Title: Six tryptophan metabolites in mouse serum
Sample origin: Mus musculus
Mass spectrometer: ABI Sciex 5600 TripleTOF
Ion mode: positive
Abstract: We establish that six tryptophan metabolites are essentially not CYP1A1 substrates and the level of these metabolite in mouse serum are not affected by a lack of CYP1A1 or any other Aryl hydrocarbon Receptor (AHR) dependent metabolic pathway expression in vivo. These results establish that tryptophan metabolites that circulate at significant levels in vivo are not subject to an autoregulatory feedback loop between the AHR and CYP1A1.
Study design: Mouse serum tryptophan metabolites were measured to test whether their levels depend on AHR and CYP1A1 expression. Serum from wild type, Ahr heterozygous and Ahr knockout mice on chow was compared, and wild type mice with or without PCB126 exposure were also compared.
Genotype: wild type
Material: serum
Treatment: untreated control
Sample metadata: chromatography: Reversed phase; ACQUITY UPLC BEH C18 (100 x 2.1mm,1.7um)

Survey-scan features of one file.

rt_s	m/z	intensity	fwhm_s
513	154.967	1.6e2	81
513	209.935	1.5e2	67
513	161.096	1.2e2	43
518	157.122	1.2e3	10
518	197.115	5.1e2	12
520	503.283	2.0e2	48
520	470.331	2.0e2	21
523	309.227	7.5e2	48
523	641.451	5.3e2	12
523	511.347	4.7e2	40
523	211.132	4.0e2	12
523	368.267	3.8e2	14
523	542.390	3.4e2	31
523	182.962	3.3e2	126
523	239.126	3.1e2	14
523	239.091	2.9e2	14
523	429.246	2.9e2	29
523	272.154	2.7e2	31
523	279.093	2.6e2	43
523	77.998	2.3e2	21
523	193.122	2.3e2	40
523	149.023	2.2e2	21
523	448.296	2.2e2	43
523	115.075	2.2e2	21
523	125.964	2.0e2	21
523	181.121	1.9e2	21
523	384.298	1.8e2	31
523	207.100	1.6e2	62
525	291.119	1.2e3	10
525	178.072	2.2e2	14
525	388.240	1.6e2	52
525	110.960	1.1e2	59
528	130.065	1.6e3	7
528	301.073	1.5e3	17
528	121.101	8.5e2	7
528	303.073	7.7e2	12
528	171.101	7.5e2	12
528	247.092	7.3e2	19
528	283.152	6.9e2	14
528	241.074	6.9e2	21
528	266.124	5.9e2	12
528	125.094	5.3e2	17
528	203.127	5.0e2	17
528	153.022	3.5e2	10
528	330.200	2.7e2	31
528	309.130	2.5e2	14
528	337.048	2.4e2	12
528	234.097	1.8e2	55
528	205.085	1.4e2	45
530	371.102	5.5e2	81
530	517.298	3.0e2	21
530	396.261	3.0e2	31
530	493.299	3.0e2	12
530	591.372	2.8e2	21
530	412.288	2.6e2	26
530	271.115	2.5e2	31
530	605.385	2.5e2	24
530	153.091	2.2e2	21
530	385.219	2.0e2	57
530	285.279	1.8e2	19
532	184.116	5.3e2	7
532	426.310	3.6e2	24
532	143.959	3.1e2	121
532	487.288	3.1e2	29
532	125.986	2.8e2	43
532	279.181	2.6e2	24
532	156.966	2.5e2	95
532	354.247	1.9e2	24
532	171.993	1.8e2	71
532	108.961	1.4e2	59
532	249.184	1.4e2	83
535	271.152	1.2e3	43
535	528.375	3.0e2	71
535	403.228	2.9e2	14
535	244.124	2.7e2	14
535	526.364	2.5e2	24
535	274.170	2.5e2	38
535	390.255	2.1e2	38
535	257.100	2.0e2	14
535	303.883	1.5e2	59
535	100.956	1.4e2	81
537	237.111	3.8e2	29
537	151.111	1.2e2	31
539	200.128	2.7e2	21
539	251.125	2.1e2	29
542	295.152	1.3e3	10
542	459.255	7.0e2	10
542	195.100	3.0e2	10
542	155.106	2.6e2	7
542	575.340	1.9e2	10
542	495.316	1.8e2	12
542	275.162	1.5e2	21
542	245.100	1.5e2	29
542	538.325	1.1e2	10
542	307.151	1.1e2	10
542	59.049	8.9e1	12
544	347.221	7.4e2	10
544	209.117	4.0e2	31
544	358.194	1.0e2	17
547	355.137	8.6e2	7
547	480.278	6.0e2	14
547	333.154	3.7e2	12
547	355.173	1.6e2	52
547	621.423	1.2e2	24
549	516.299	3.3e2	12
549	417.166	2.8e2	19
549	538.279	2.7e2	26
549	60.044	2.6e2	266
549	191.104	1.1e2	21
551	68.993	3.4e2	164
551	55.934	3.0e2	164
551	203.104	1.9e2	17
551	581.353	1.2e2	17
554	729.223	7.0e2	7
554	489.305	6.1e2	14
554	874.862	5.5e2	7
554	625.189	4.2e2	10
554	293.137	3.7e2	14
554	625.047	3.1e2	10
554	374.223	2.9e2	31
554	470.334	2.7e2	21
554	454.304	2.7e2	14
554	338.219	2.5e2	26
554	360.209	2.3e2	14
554	473.273	2.3e2	19
554	315.142	2.1e2	36
554	437.273	2.0e2	19
554	84.995	2.0e2	81
554	314.166	1.8e2	17
554	184.985	1.8e2	86
554	275.888	1.7e2	31
554	128.969	1.6e2	24
554	145.954	1.3e2	24
554	201.075	1.2e2	17
554	211.133	1.2e2	17
554	311.150	1.0e2	21
556	409.279	6.2e2	12
556	453.307	5.8e2	10
556	332.242	5.4e2	10
556	128.951	4.2e2	192
556	222.146	4.0e2	14
556	257.250	3.1e2	38
556	553.359	3.0e2	10
556	330.199	2.9e2	40
556	468.321	2.5e2	14
556	115.963	2.4e2	107
556	498.326	2.4e2	10
556	99.969	2.3e2	14
556	821.871	2.3e2	24
556	600.436	2.2e2	29
556	526.367	2.2e2	33
556	506.339	2.2e2	26
556	183.063	1.9e2	74
556	140.995	1.7e2	19
556	69.993	1.7e2	26
556	570.390	1.7e2	50
556	627.433	1.5e2	33
556	347.244	1.5e2	31
556	253.180	1.3e2	29
556	299.112	1.2e2	26
558	81.937	2.1e2	164
558	355.071	1.9e2	14
561	382.278	1.4e2	33
563	985.651	2.7e2	17
563	985.384	2.1e2	19
563	297.131	1.4e2	33
566	985.492	3.2e2	14
566	985.752	3.1e2	21
566	281.137	3.1e2	10
566	985.704	2.6e2	19
566	295.153	2.6e2	17
566	261.133	2.2e2	40
566	548.352	1.8e2	31
566	279.181	1.6e2	14
566	327.143	1.5e2	21
566	985.819	1.4e2	17
568	875.107	1.6e3	12
568	281.173	1.5e3	12
568	874.979	1.4e3	12
568	874.856	1.4e3	12
568	875.233	1.2e3	12
568	777.874	1.2e3	12
568	777.762	9.7e2	12
568	777.653	8.8e2	10
568	700.288	8.0e2	10
568	874.605	7.0e2	7
568	775.727	5.9e2	7
568	874.233	5.1e2	10
568	117.934	5.0e2	261
568	512.347	4.6e2	12
568	241.884	4.5e2	10
568	297.168	3.9e2	12
568	429.247	3.8e2	24
568	985.448	3.7e2	12
568	445.240	3.6e2	14
568	998.973	3.1e2	12
568	258.886	3.0e2	10
568	985.858	2.1e2	21
568	137.964	1.9e2	55
568	287.149	1.8e2	24
568	344.175	1.7e2	14
568	285.281	1.7e2	17
570	758.974	1.8e3	10
570	975.535	1.7e3	10
570	683.579	1.2e3	12
570	976.395	1.1e3	10
570	853.593	7.5e2	10
570	778.209	7.3e2	12
570	999.834	6.1e2	19
570	999.691	5.4e2	17
570	999.977	5.1e2	10
570	860.711	4.7e2	14
570	875.482	4.1e2	12
570	700.084	3.9e2	10
570	860.586	3.3e2	10
573	854.472	1.7e3	12
573	683.379	1.3e3	10
573	683.479	1.3e3	10
573	683.277	1.0e3	10
573	854.598	9.2e2	12
573	758.863	5.8e2	12
573	683.177	5.7e2	12
573	267.157	1.7e2	52
577	236.941	2.7e2	14
577	432.269	2.4e2	31
577	249.112	2.0e2	21
577	138.975	1.6e2	21
580	459.256	4.2e2	12
580	820.875	4.1e2	38
580	237.147	3.9e2	17
580	293.197	3.7e2	38
580	413.267	3.7e2	12
580	190.934	3.5e2	12
580	327.179	3.5e2	112
580	563.377	3.3e2	29
580	131.929	3.2e2	135
580	533.330	3.2e2	67
580	241.142	3.0e2	33
580	128.970	2.8e2	12
580	396.262	2.4e2	26
580	133.928	2.4e2	124
580	108.081	2.1e2	36
580	373.099	2.0e2	24
580	90.507	1.8e2	140
580	279.158	1.8e2	40
580	279.182	1.7e2	14
580	214.114	1.6e2	52
580	85.941	1.6e2	86
582	251.187	3.9e2	14
582	415.233	3.3e2	14
582	251.125	2.9e2	17
582	369.195	2.6e2	14
582	345.189	1.8e2	19
582	275.889	1.4e2	24
587	369.154	1.3e3	7
589	283.152	1.4e3	10
589	261.170	3.4e2	19
589	79.021	7.6e1	12
592	547.344	5.6e2	10
592	263.126	4.9e2	12
592	533.327	4.8e2	10
592	498.331	2.6e2	31
592	512.349	2.1e2	31
592	77.999	2.0e2	21
592	53.844	1.5e2	59
592	236.166	1.5e2	14
592	367.208	1.0e2	12
594	363.218	2.9e2	24
599	283.152	1.5e3	10
599	314.090	1.3e3	7
599	359.260	6.7e2	10
599	243.159	6.0e2	14
599	627.433	3.5e2	31
599	307.185	1.7e2	24
599	358.192	1.5e2	14
601	293.173	9.0e2	7
601	223.133	3.8e2	24
601	496.336	1.8e2	24
604	425.312	5.8e2	55
604	525.365	4.3e2	48
604	500.377	2.8e2	21
604	313.141	1.7e2	29
606	533.330	3.6e2	40
606	184.059	2.8e2	36
606	570.392	2.6e2	19
606	432.276	2.2e2	21
606	315.139	2.2e2	17
606	410.279	1.9e2	24
606	487.294	1.8e2	19
606	265.143	1.7e2	17
606	171.992	1.6e2	21
606	234.096	1.0e2	10
608	299.148	5.6e2	24
608	251.127	3.7e2	17
608	225.112	3.4e2	12
608	332.212	3.2e2	29
608	526.368	3.0e2	12
608	194.119	2.7e2	26
608	484.355	2.5e2	26
608	528.378	2.5e2	21
608	330.198	1.8e2	24
608	185.115	1.8e2	24
608	221.154	1.6e2	45
608	418.251	1.4e2	12
608	130.159	1.3e2	48
611	389.252	1.2e3	21
611	371.206	4.9e2	14
611	467.320	4.3e2	29
611	384.297	3.4e2	17
611	541.393	3.3e2	24
611	193.123	3.2e2	14
611	272.157	2.3e2	26
611	327.178	2.3e2	21
611	341.157	2.2e2	19
611	976.123	2.1e2	14
611	621.414	2.0e2	21
611	301.139	1.9e2	14
611	279.182	1.9e2	17
611	299.185	1.7e2	26
613	489.305	5.4e2	24
613	126.964	5.1e2	124
613	511.348	4.7e2	62
613	483.354	4.6e2	43
613	293.199	3.6e2	21
613	316.183	3.4e2	17
613	368.269	3.1e2	24
613	454.309	2.9e2	31
613	287.148	2.3e2	19
613	110.960	2.1e2	12
613	300.151	2.1e2	21
613	225.148	2.0e2	38
613	302.166	1.9e2	14
613	274.171	1.8e2	19
613	195.913	1.8e2	19
613	470.337	1.7e2	21
613	115.076	1.4e2	19
613	149.024	1.3e2	29
615	191.128	1.6e3	10
615	73.028	3.7e2	10
615	426.314	3.7e2	62
615	372.105	2.6e2	31
615	142.966	2.4e2	26
615	440.322	2.2e2	21
615	611.400	2.1e2	17
615	367.207	1.9e2	12
615	116.070	1.8e2	128
615	663.431	1.8e2	12
615	293.136	1.5e2	26
618	371.101	4.9e2	33
618	393.297	2.5e2	33
618	295.150	2.3e2	19
618	241.143	1.5e2	17
620	122.096	4.6e2	57
620	55.011	2.1e2	10
620	100.956	1.3e2	50
623	369.192	4.4e2	29
623	357.187	3.3e2	26
623	542.392	3.2e2	24
623	241.105	3.1e2	40
623	258.140	2.6e2	33
625	972.038	1.3e3	7
625	972.484	9.8e2	10
625	971.926	9.1e2	10
625	928.674	8.4e2	10
625	425.169	6.7e2	12
625	343.175	5.6e2	29
625	442.339	4.2e2	19
625	392.288	3.4e2	36
625	98.961	3.0e2	181
627	932.172	1.7e3	10
627	935.366	1.5e3	10
627	847.701	1.4e3	10
627	932.868	1.3e3	10
627	847.980	1.3e3	10
627	847.611	1.3e3	10
627	775.728	1.1e3	10
627	848.066	9.9e2	7
627	934.166	9.7e2	12
627	934.270	9.7e2	14
627	946.679	9.5e2	10
627	775.814	9.1e2	10
627	946.777	8.4e2	12
630	429.243	2.0e2	48
634	395.264	4.1e2	45
634	337.223	3.6e2	52
634	217.105	3.6e2	10
634	413.269	2.9e2	12
634	368.268	2.2e2	10
634	159.963	2.2e2	10
637	271.116	3.6e2	10
637	110.009	2.0e2	10
637	412.292	1.6e2	10
639	236.163	1.0e3	14
639	971.692	2.6e2	19
639	55.008	1.9e2	10
644	875.628	1.7e3	12
644	873.132	1.6e3	7
644	973.919	1.5e3	19
644	988.817	1.5e3	7
644	875.432	1.4e3	14
